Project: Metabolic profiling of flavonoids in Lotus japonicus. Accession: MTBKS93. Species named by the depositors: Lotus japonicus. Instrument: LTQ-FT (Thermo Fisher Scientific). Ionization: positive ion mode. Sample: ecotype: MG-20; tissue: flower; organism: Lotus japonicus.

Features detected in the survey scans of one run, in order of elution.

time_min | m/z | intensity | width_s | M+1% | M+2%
27.36 | 294.265 | 3.4e5 | 9 | 15 | -
27.39 | 346.115 | 2.6e6 | 12 | 14 | 2
27.39 | 691.223 | 9.3e5 | 9 | 29 | 5
27.39 | 713.205 | 7.6e5 | 9 | 29 | 6
27.39 | 368.097 | 7.3e5 | 13 | 14 | -
27.39 | 708.250 | 6.1e5 | 9 | 27 | 6
27.39 | 594.170 | 1.9e5 | 9 | - | -
27.44 | 294.265 | 3.1e5 | 5 | - | -
27.50 | 294.265 | 3.3e5 | 6 | 16 | -
27.53 | 266.234 | 2.1e5 | 11 | - | -
27.62 | 266.234 | 2.2e5 | 7 | - | -
27.67 | 271.189 | 5.6e5 | 26 | 13 | -
27.70 | 773.217 | 5.2e6 | 20 | 37 | 10
27.70 | 795.201 | 3.7e5 | 19 | 37 | 8
27.70 | 386.609 | 2.3e5 | 10 | 24 | -
27.73 | 271.189 | 5.8e5 | 30 | - | -
27.73 | 266.234 | 2.2e5 | 10 | - | -
27.87 | 264.145 | 8.1e5 | 10 | 10 | 1
27.87 | 393.211 | 3.5e5 | 11 | 16 | -
27.87 | 286.127 | 1.8e5 | 5 | 11 | -
27.88 | 388.256 | 5.9e5 | 11 | 15 | -
27.88 | 416.287 | 2.3e5 | 11 | 18 | -
27.91 | 266.234 | 2.3e5 | 14 | - | -
28.13 | 266.234 | 2.1e5 | 6 | - | -
28.15 | 294.265 | 3.0e5 | 17 | - | -
28.23 | 264.145 | 5.1e5 | 8 | 11 | 2
28.32 | 266.234 | 2.1e5 | 26 | - | -
28.37 | 294.265 | 3.0e5 | 14 | 17 | -
28.40 | 271.189 | 4.9e5 | 23 | - | -
28.49 | 611.164 | 7.2e5 | 8 | 28 | 5
28.54 | 294.265 | 2.9e5 | 10 | - | -
28.57 | 845.240 | 5.0e5 | 7 | 37 | 11
28.68 | 423.182 | 2.1e5 | 9 | 19 | 4
28.71 | 271.189 | 4.9e5 | 8 | - | -
28.72 | 294.265 | 3.1e5 | 5 | - | -
28.79 | 266.234 | 2.4e5 | 18 | 13 | -
28.80 | 779.208 | 4.5e5 | 28 | 36 | 8
28.80 | 294.265 | 3.2e5 | 10 | - | -
28.89 | 291.088 | 1.9e5 | 6 | 17 | -
28.94 | 271.189 | 6.2e5 | 4 | 1 | -
28.94 | 266.234 | 2.4e5 | 5 | - | -
28.97 | 294.265 | 3.8e5 | 6 | 15 | -
29.00 | 757.222 | 1.0e7 | 12 | 37 | 10
29.00 | 271.189 | 5.9e5 | 4 | - | -
29.02 | 378.612 | 5.1e5 | 12 | 33 | -
29.02 | 378.615 | 3.1e5 | 12 | 36 | -
29.08 | 271.189 | 6.1e5 | 5 | 14 | -
29.13 | 544.301 | 1.9e5 | 8 | 25 | -
29.16 | 810.422 | 1.7e5 | 18 | - | -
29.19 | 521.204 | 4.8e5 | 9 | 28 | 3
29.28 | 886.268 | 3.4e5 | 9 | 38 | -
29.28 | 321.119 | 2.4e5 | 3 | - | -
29.30 | 743.208 | 2.7e5 | 9 | 34 | 9
29.39 | 348.125 | 2.1e5 | 7 | 17 | -
29.39 | 757.169 | 1.6e5 | 16 | 30 | -
29.42 | 348.130 | 4.2e6 | 12 | 13 | 2
29.42 | 365.157 | 2.4e6 | 14 | 15 | -
29.42 | 370.112 | 1.7e6 | 15 | 15 | 2
29.42 | 717.236 | 1.6e6 | 12 | 29 | 6
29.42 | 712.281 | 9.0e5 | 12 | 28 | 6
29.42 | 321.119 | 6.8e5 | 12 | 12 | -
29.42 | 695.255 | 6.2e5 | 10 | 27 | 7
29.42 | 271.189 | 3.4e5 | 5 | 15 | -
29.42 | 714.229 | 3.0e5 | 12 | 62 | -
29.42 | 393.189 | 1.9e5 | 11 | 18 | -
29.42 | 540.666 | 1.9e5 | 16 | 50 | -
29.42 | 887.792 | 1.8e5 | 11 | 79 | -
29.43 | 432.282 | 2.4e5 | 10 | 18 | -
29.60 | 886.266 | 8.4e5 | 7 | 40 | 12
29.62 | 271.189 | 5.3e5 | 19 | 13 | -
29.62 | 908.249 | 3.2e5 | 8 | 42 | 12
29.65 | 294.265 | 2.9e5 | 8 | 17 | -
29.73 | 294.265 | 2.7e5 | 5 | - | -
29.74 | 829.244 | 2.9e5 | 7 | 35 | 11
29.79 | 294.265 | 2.8e5 | 6 | - | -
29.79 | 521.204 | 2.3e5 | 12 | 28 | 4
29.85 | 460.220 | 5.5e5 | 11 | 22 | 1
29.86 | 465.175 | 5.1e5 | 11 | 21 | -
29.88 | 271.189 | 5.1e5 | 54 | - | -
29.91 | 294.265 | 3.0e5 | 19 | - | -
29.91 | 266.234 | 2.2e5 | 25 | - | -
29.96 | 829.244 | 9.3e5 | 8 | 37 | 10
29.97 | 266.234 | 2.2e5 | 29 | - | -
30.04 | 348.130 | 1.7e5 | 11 | 14 | -
30.05 | 365.157 | 1.7e5 | 10 | 12 | -
30.21 | 294.265 | 2.8e5 | 5 | - | -
30.28 | 810.420 | 1.7e5 | 64 | - | -
30.30 | 353.146 | 2.8e5 | 10 | 14 | -
30.30 | 375.128 | 1.9e5 | 10 | 15 | -
30.32 | 294.265 | 3.0e5 | 27 | - | -
30.32 | 370.172 | 1.7e5 | 9 | 12 | -
30.39 | 843.260 | 1.9e5 | 8 | 41 | 11
30.47 | 266.234 | 2.1e5 | 10 | 15 | -
30.63 | 961.195 | 1.5e6 | 17 | - | -
30.64 | 963.203 | 2.1e5 | 17 | - | -
30.66 | 481.099 | 7.7e6 | 17 | 22 | 2
30.69 | 962.199 | 7.0e5 | 16 | - | -
30.75 | 271.189 | 4.8e5 | 7 | - | -
30.75 | 294.265 | 2.6e5 | 5 | - | -
30.78 | 983.179 | 2.7e5 | 20 | 47 | -
30.81 | 503.082 | 2.8e5 | 15 | - | -
30.92 | 266.234 | 2.2e5 | 16 | - | -
30.95 | 271.189 | 5.1e5 | 14 | - | -
30.97 | 727.212 | 6.2e5 | 7 | 32 | 7
31.06 | 481.090 | 2.8e5 | 8 | - | -
31.07 | 294.265 | 3.0e5 | 17 | - | -
31.11 | 266.234 | 1.9e5 | 5 | 16 | -
31.12 | 481.099 | 7.2e6 | 14 | 22 | 2
31.12 | 961.195 | 8.3e5 | 15 | 51 | 15
31.23 | 983.178 | 2.3e5 | 18 | 43 | 15
31.32 | 271.189 | 5.7e5 | 8 | - | -
31.34 | 266.234 | 1.9e5 | 14 | 12 | -
31.38 | 611.163 | 1.3e6 | 10 | 29 | 5
31.43 | 843.261 | 2.3e5 | 9 | 42 | 11
31.46 | 294.265 | 2.8e5 | 6 | 16 | -
31.52 | 266.234 | 2.1e5 | 23 | - | -
31.56 | 480.171 | 1.1e6 | 8 | 24 | 4
31.56 | 294.265 | 2.8e5 | 6 | - | -
31.66 | 727.212 | 3.1e5 | 8 | 32 | 7
31.74 | 633.146 | 2.2e5 | 15 | 27 | 5
31.76 | 611.163 | 3.6e6 | 10 | 29 | 5
31.87 | 657.170 | 2.5e5 | 16 | 27 | 4
31.90 | 419.252 | 1.7e5 | 8 | 17 | -
31.93 | 266.234 | 2.1e5 | 11 | - | -
32.01 | 266.234 | 2.2e5 | 34 | 14 | -
32.18 | 294.265 | 2.8e5 | 4 | - | -
32.24 | 480.171 | 7.7e5 | 10 | 24 | 4
32.32 | 294.265 | 2.9e5 | 9 | - | -
32.38 | 294.265 | 2.6e5 | 4 | - | -
32.41 | 271.189 | 6.1e5 | 65 | 12 | -
32.48 | 487.087 | 3.3e5 | 14 | 21 | -
32.49 | 465.104 | 4.1e6 | 11 | 23 | 1
32.49 | 951.188 | 3.0e5 | 10 | 44 | 15
32.49 | 929.206 | 2.7e5 | 9 | 47 | 12
32.49 | 294.265 | 2.4e5 | 6 | - | -
32.52 | 1089.282 | 2.1e5 | 7 | 51 | 20
32.52 | 666.237 | 1.8e5 | 9 | 27 | 5
32.55 | 271.189 | 5.7e5 | 8 | 13 | 1
32.58 | 266.234 | 1.7e5 | 5 | - | -
32.63 | 271.189 | 5.8e5 | 6 | 14 | -
32.66 | 266.234 | 1.9e5 | 5 | - | -
32.69 | 294.265 | 2.5e5 | 13 | - | -
32.71 | 451.089 | 1.0e6 | 11 | 20 | 1
32.72 | 266.234 | 1.9e5 | 5 | - | -
32.78 | 627.158 | 4.4e6 | 14 | 30 | 6
32.78 | 294.265 | 2.7e5 | 5 | - | -
32.78 | 313.580 | 1.9e5 | 14 | 22 | -
32.80 | 266.234 | 1.8e5 | 4 | - | -
32.82 | 649.142 | 3.8e5 | 17 | 27 | -
32.85 | 271.189 | 6.4e5 | 16 | 12 | -
32.92 | 266.234 | 2.0e5 | 9 | - | -
32.97 | 445.136 | 3.5e5 | 9 | 20 | -
32.99 | 581.153 | 6.8e5 | 12 | 26 | 4
32.99 | 680.253 | 3.4e5 | 8 | 30 | 5
33.00 | 266.234 | 2.0e5 | 6 | - | -
33.03 | 294.265 | 2.6e5 | 4 | 17 | -
33.03 | 297.586 | 1.7e5 | 10 | 31 | -
33.05 | 595.168 | 5.6e6 | 11 | 30 | 6
33.05 | 297.585 | 2.4e5 | 9 | 22 | -
33.05 | 1189.337 | 2.0e5 | 9 | 54 | 23
33.08 | 271.189 | 5.8e5 | 9 | - | -
33.08 | 617.151 | 3.3e5 | 15 | 27 | 4
33.25 | 287.071 | 1.6e5 | 7 | 9 | -
33.30 | 266.234 | 2.2e5 | 23 | - | -
33.34 | 294.265 | 2.7e5 | 26 | - | -
33.48 | 487.087 | 2.8e5 | 14 | 21 | -
33.50 | 465.104 | 3.3e6 | 11 | 23 | 1
33.50 | 951.188 | 2.4e5 | 10 | 46 | 15
33.59 | 266.234 | 1.9e5 | 9 | - | -
33.62 | 641.175 | 1.1e6 | 19 | 29 | 5
33.64 | 271.189 | 6.3e5 | 7 | - | -
33.64 | 294.265 | 2.7e5 | 7 | - | -
33.75 | 271.189 | 6.0e5 | 7 | - | -
33.81 | 266.234 | 2.3e5 | 16 | - | -
33.82 | 595.168 | 8.9e6 | 13 | 29 | 6
33.82 | 297.585 | 4.1e5 | 12 | 27 | -
33.82 | 1189.338 | 3.1e5 | 12 | 57 | 21
33.82 | 294.265 | 2.9e5 | 10 | - | -
33.82 | 297.586 | 2.6e5 | 14 | 43 | -
33.85 | 595.155 | 4.5e5 | 12 | 11 | 3
33.88 | 271.189 | 6.1e5 | 5 | 13 | -
33.90 | 294.265 | 3.0e5 | 3 | 15 | -
33.91 | 617.152 | 3.2e5 | 19 | 26 | 5
33.93 | 266.234 | 2.3e5 | 6 | - | -
33.94 | 813.251 | 1.6e5 | 7 | 39 | 9
34.21 | 625.180 | 3.9e5 | 8 | 27 | 4
34.22 | 271.189 | 7.0e5 | 20 | - | -
34.22 | 294.265 | 3.0e5 | 3 | - | -
34.27 | 595.168 | 5.0e6 | 11 | 31 | 6
34.27 | 1189.336 | 4.8e5 | 10 | 60 | 23
34.27 | 297.585 | 2.2e5 | 10 | 24 | -
34.33 | 493.194 | 4.0e5 | 9 | 22 | 2
34.41 | 481.100 | 3.4e5 | 10 | 20 | -
34.44 | 266.234 | 2.3e5 | 23 | - | -
34.50 | 741.228 | 2.1e5 | 8 | 31 | 7
34.67 | 565.158 | 2.1e6 | 10 | 28 | 4
34.71 | 611.163 | 3.1e6 | 18 | 29 | 5
34.71 | 294.265 | 2.5e5 | 9 | - | -
34.83 | 633.146 | 3.5e5 | 18 | 28 | 6
34.88 | 271.189 | 6.5e5 | 39 | - | -
34.89 | 266.234 | 2.2e5 | 12 | - | -
34.97 | 266.234 | 2.2e5 | 8 | - | -
35.01 | 294.265 | 2.8e5 | 17 | - | -
35.08 | 294.265 | 2.8e5 | 8 | - | -
35.08 | 810.420 | 1.9e5 | 166 | - | -
35.09 | 741.227 | 1.0e6 | 7 | 34 | 8
35.23 | 350.146 | 6.7e5 | 11 | 14 | 2
35.23 | 294.265 | 2.7e5 | 6 | - | -
35.39 | 599.200 | 1.2e6 | 9 | 28 | 4
35.47 | 271.189 | 6.3e5 | 17 | - | -
35.51 | 538.231 | 2.3e5 | 9 | 27 | 4
35.51 | 543.187 | 1.7e5 | 10 | 27 | 4
35.53 | 503.193 | 1.3e6 | 9 | 27 | 3
35.54 | 294.265 | 2.6e5 | 4 | - | -
35.56 | 681.170 | 3.0e5 | 8 | 30 | 6
35.59 | 294.265 | 2.7e5 | 4 | 16 | -
35.61 | 374.146 | 2.0e5 | 10 | 15 | -
35.67 | 294.265 | 2.7e5 | 5 | 16 | -
35.78 | 266.234 | 2.4e5 | 79 | - | -
35.78 | 457.209 | 1.8e5 | 9 | 24 | -
35.81 | 294.265 | 2.8e5 | 9 | - | -
35.82 | 321.109 | 2.7e5 | 8 | 14 | -
35.89 | 271.189 | 6.1e5 | 50 | 1 | 1
35.90 | 294.265 | 2.8e5 | 10 | - | -
35.93 | 827.265 | 5.1e5 | 10 | 38 | 10
36.07 | 294.265 | 2.8e5 | 6 | - | -
36.07 | 252.088 | 1.7e5 | 10 | 13 | -
36.12 | 609.284 | 3.0e5 | 158 | - | -
36.23 | 857.276 | 4.4e5 | 8 | 38 | 10
36.29 | 327.109 | 8.7e5 | 10 | 14 | 2
36.46 | 495.105 | 2.4e5 | 6 | - | -
36.47 | 517.098 | 4.7e5 | 11 | 22 | 2
36.50 | 989.227 | 1.2e6 | 8 | 44 | 15
36.50 | 1011.210 | 4.7e5 | 8 | 48 | 14
36.52 | 495.115 | 6.1e6 | 11 | 25 | 3
36.58 | 1073.288 | 5.2e5 | 5 | 52 | 18
36.60 | 266.234 | 2.2e5 | 4 | - | -
36.62 | 294.265 | 2.9e5 | 31 | 15 | -
36.66 | 725.235 | 1.9e5 | 11 | 30 | -
36.67 | 579.173 | 9.7e6 | 15 | 29 | 5
36.67 | 1157.349 | 5.5e5 | 14 | 56 | -
36.67 | 289.589 | 2.8e5 | 17 | 32 | -
36.69 | 271.189 | 7.9e5 | 8 | 12 | -
36.69 | 289.587 | 4.6e5 | 15 | 20 | -
36.71 | 266.234 | 2.6e5 | 16 | 13 | -
36.72 | 294.265 | 2.7e5 | 6 | - | -
36.78 | 294.265 | 2.9e5 | 9 | - | -
36.80 | 1073.288 | 4.8e5 | 9 | 51 | 17
36.81 | 495.116 | 2.8e6 | 11 | 24 | 2
36.86 | 517.099 | 1.8e5 | 11 | 26 | -
36.97 | 294.265 | 2.7e5 | 7 | - | -
37.00 | 266.234 | 2.3e5 | 10 | - | -
37.03 | 449.180 | 2.5e5 | 10 | 21 | -
37.07 | 294.265 | 2.7e5 | 6 | 17 | -
37.14 | 609.284 | 3.0e5 | 32 | - | -
37.17 | 266.234 | 2.2e5 | 6 | - | -
37.22 | 294.265 | 2.7e5 | 8 | 17 | -
37.26 | 266.234 | 2.2e5 | 6 | 14 | -
37.28 | 294.265 | 2.7e5 | 9 | - | -
37.31 | 721.238 | 3.4e5 | 9 | 34 | 7
37.33 | 487.087 | 2.9e5 | 38 | - | -
37.34 | 951.188 | 3.2e5 | 31 | 45 | 13
37.42 | 465.104 | 7.1e6 | 30 | 23 | 2
37.43 | 929.205 | 1.0e6 | 16 | 46 | -
37.43 | 266.234 | 1.7e5 | 9 | - | -
37.54 | 294.265 | 2.7e5 | 23 | 16 | -
37.55 | 271.189 | 4.9e5 | 13 | - | -
37.63 | 266.234 | 1.8e5 | 7 | - | -
37.66 | 465.096 | 3.5e5 | 22 | - | -
37.72 | 271.189 | 5.5e5 | 7 | 12 | -
37.72 | 266.234 | 1.8e5 | 5 | - | -
37.79 | 266.234 | 1.8e5 | 4 | - | -
37.83 | 841.281 | 1.8e6 | 10 | 40 | 11
37.83 | 294.265 | 2.6e5 | 13 | 17 | -
37.83 | 863.264 | 1.8e5 | 8 | 43 | 12
37.88 | 271.189 | 6.8e5 | 13 | - | -
38.08 | 810.420 | 1.9e5 | 56 | - | -
38.19 | 294.265 | 2.7e5 | 16 | - | -
38.30 | 609.284 | 3.2e5 | 128 | - | -
38.30 | 266.234 | 2.4e5 | 34 | 13 | -
38.34 | 294.265 | 2.6e5 | 7 | 15 | -
38.45 | 271.189 | 6.8e5 | 34 | - | -
38.53 | 294.265 | 2.2e5 | 5 | - | -
38.55 | 271.189 | 5.9e5 | 13 | - | -
38.55 | 979.220 | 3.7e5 | 9 | 49 | 14
38.56 | 479.120 | 4.3e6 | 11 | 24 | 2
38.58 | 501.103 | 5.1e5 | 13 | 22 | 2
38.64 | 635.259 | 2.4e5 | 8 | 31 | 7
38.72 | 667.301 | 1.2e6 | 9 | 36 | 6
38.72 | 294.265 | 2.9e5 | 11 | - | -
38.73 | 371.208 | 2.0e5 | 9 | 19 | -
38.79 | 294.265 | 2.6e5 | 5 | 29 | -
38.82 | 589.194 | 2.4e6 | 10 | 31 | 5
38.82 | 271.189 | 6.0e5 | 6 | - | -
38.82 | 624.232 | 5.0e5 | 11 | 31 | 6
38.84 | 629.188 | 3.7e5 | 11 | 29 | -
38.85 | 266.234 | 2.4e5 | 17 | - | -
38.89 | 519.210 | 2.3e5 | 10 | 24 | -
38.90 | 271.189 | 6.3e5 | 6 | - | -
38.98 | 853.282 | 4.7e5 | 8 | 39 | 11
38.98 | 294.265 | 2.5e5 | 10 | - | -
38.99 | 271.189 | 6.6e5 | 7 | 13 | 1
39.04 | 473.204 | 4.6e5 | 10 | 20 | -
39.06 | 490.231 | 2.1e5 | 10 | 24 | -
39.06 | 929.206 | 2.0e5 | 8 | 42 | 14
39.07 | 465.105 | 3.7e6 | 11 | 23 | 2
39.07 | 487.087 | 2.1e5 | 14 | 25 | -
39.09 | 373.224 | 3.7e5 | 10 | 19 | -
39.10 | 271.189 | 5.9e5 | 4 | - | -
39.13 | 266.234 | 2.1e5 | 5 | 18 | -
39.18 | 578.154 | 2.2e5 | 12 | 27 | 4
39.21 | 667.301 | 4.9e5 | 9 | 37 | 6
39.27 | 266.234 | 2.2e5 | 20 | - | -
39.33 | 271.189 | 6.6e5 | 14 | 13 | -
39.33 | 294.265 | 2.3e5 | 16 | - | -
39.39 | 479.120 | 2.8e6 | 10 | 23 | 2
39.39 | 501.103 | 3.6e5 | 10 | 22 | -
39.39 | 979.219 | 2.1e5 | 7 | 46 | 15
39.43 | 271.189 | 6.9e5 | 8 | - | -
39.55 | 449.109 | 4.5e6 | 11 | 22 | 1
39.56 | 919.197 | 3.9e5 | 10 | 47 | 14
39.59 | 471.092 | 3.5e5 | 15 | 23 | -
39.63 | 271.189 | 7.0e5 | 26 | 1 | -
39.75 | 294.265 | 2.3e5 | 21 | - | -
39.78 | 266.234 | 2.2e5 | 31 | 14 | -
39.91 | 388.162 | 2.0e5 | 12 | 17 | -
39.95 | 644.316 | 1.9e5 | 10 | 28 | 5
39.95 | 649.272 | 1.8e5 | 10 | 29 | -
39.97 | 435.094 | 4.9e6 | 15 | 22 | 1
39.97 | 627.290 | 5.0e5 | 10 | 27 | 4
39.97 | 869.184 | 1.9e5 | 13 | 44 | -
39.98 | 271.189 | 5.1e5 | 6 | - | -
40.03 | 891.166 | 1.8e5 | 17 | 42 | -
40.12 | 479.121 | 5.9e5 | 9 | 22 | 2
40.20 | 266.234 | 2.3e5 | 24 | 13 | -
40.26 | 271.189 | 6.9e5 | 23 | 12 | -
40.29 | 1100.344 | 2.1e5 | 10 | 48 | 17
40.37 | 449.109 | 4.1e6 | 11 | 22 | 1
40.37 | 919.197 | 2.5e5 | 11 | 47 | 14
40.40 | 471.092 | 2.9e5 | 14 | 22 | -
40.40 | 294.265 | 2.3e5 | 13 | - | -
40.60 | 294.265 | 2.5e5 | 25 | 16 | -
40.66 | 479.120 | 3.7e5 | 9 | 23 | 2
40.68 | 266.234 | 2.3e5 | 23 | - | -
40.79 | 271.189 | 8.6e5 | 25 | - | -
40.84 | 449.101 | 3.8e5 | 6 | 14 | -
40.85 | 919.198 | 1.7e5 | 17 | 46 | 16
40.89 | 449.109 | 8.4e6 | 14 | 22 | 2
40.91 | 897.216 | 2.8e5 | 13 | 45 | 14
40.93 | 449.102 | 4.2e5 | 9 | 25 | 20
40.99 | 266.234 | 1.6e5 | 7 | - | -
41.22 | 266.234 | 2.2e5 | 15 | - | -
41.31 | 449.109 | 1.3e6 | 11 | 23 | 2
41.54 | 294.265 | 2.5e5 | 34 | - | -
41.68 | 294.265 | 2.5e5 | 23 | - | -
41.96 | 612.207 | 2.7e5 | 10 | 26 | 4
42.03 | 266.234 | 2.4e5 | 49 | - | -
42.11 | 266.234 | 2.4e5 | 11 | - | -
42.28 | 419.099 | 1.6e6 | 11 | 21 | 1
42.35 | 271.189 | 7.3e5 | 21 | 13 | -
42.54 | 667.301 | 1.7e5 | 10 | 35 | 6
42.57 | 294.265 | 2.5e5 | 23 | - | -
42.57 | 266.234 | 2.4e5 | 26 | - | -
42.74 | 419.266 | 4.5e5 | 9 | 21 | 2
42.74 | 441.248 | 1.9e5 | 10 | 22 | -
43.02 | 294.265 | 2.4e5 | 10 | 17 | -
43.08 | 294.265 | 2.4e5 | 5 | - | -
43.10 | 457.209 | 1.9e5 | 10 | 23 | -
43.16 | 271.189 | 7.2e5 | 8 | 13 | -
43.16 | 294.265 | 2.5e5 | 18 | 15 | -
43.22 | 266.234 | 2.4e5 | 33 | - | -
43.38 | 463.125 | 3.9e5 | 10 | 22 | -
43.47 | 493.136 | 2.8e5 | 9 | 24 | -
43.47 | 515.118 | 2.5e5 | 9 | 24 | -
43.49 | 331.083 | 6.4e5 | 10 | 16 | 2
43.49 | 459.225 | 3.6e5 | 9 | 25 | -
43.49 | 510.163 | 2.2e5 | 9 | 22 | -
43.52 | 301.072 | 1.9e5 | 4 | 22 | -
43.56 | 294.265 | 2.5e5 | 25 | - | -
43.60 | 447.224 | 5.2e5 | 10 | 19 | -
43.60 | 482.262 | 5.1e5 | 10 | 20 | -
43.60 | 487.217 | 5.0e5 | 10 | 21 | 2
43.60 | 951.448 | 1.8e5 | 8 | 42 | 11
43.61 | 465.235 | 1.1e6 | 10 | 22 | 2
43.61 | 301.072 | 6.3e5 | 6 | 18 | -
43.61 | 927.356 | 1.7e5 | 7 | 43 | 12
43.63 | 266.234 | 2.4e5 | 41 | - | -
43.99 | 294.265 | 2.5e5 | 16 | - | -
44.32 | 271.189 | 8.0e5 | 112 | - | -
44.34 | 433.114 | 2.9e6 | 11 | 22 | 2
44.39 | 266.234 | 1.8e5 | 4 | - | -
44.60 | 631.299 | 1.9e6 | 13 | 65 | -
44.65 | 266.234 | 2.4e5 | 17 | 14 | -
44.71 | 266.234 | 2.3e5 | 6 | - | -
44.77 | 294.265 | 2.3e5 | 10 | - | -
44.77 | 945.345 | 1.7e5 | 10 | 50 | 16
44.88 | 294.265 | 2.5e5 | 6 | - | -
44.93 | 294.265 | 2.4e5 | 14 | - | -
45.21 | 294.265 | 2.5e5 | 6 | - | -
45.32 | 294.265 | 2.5e5 | 7 | - | -
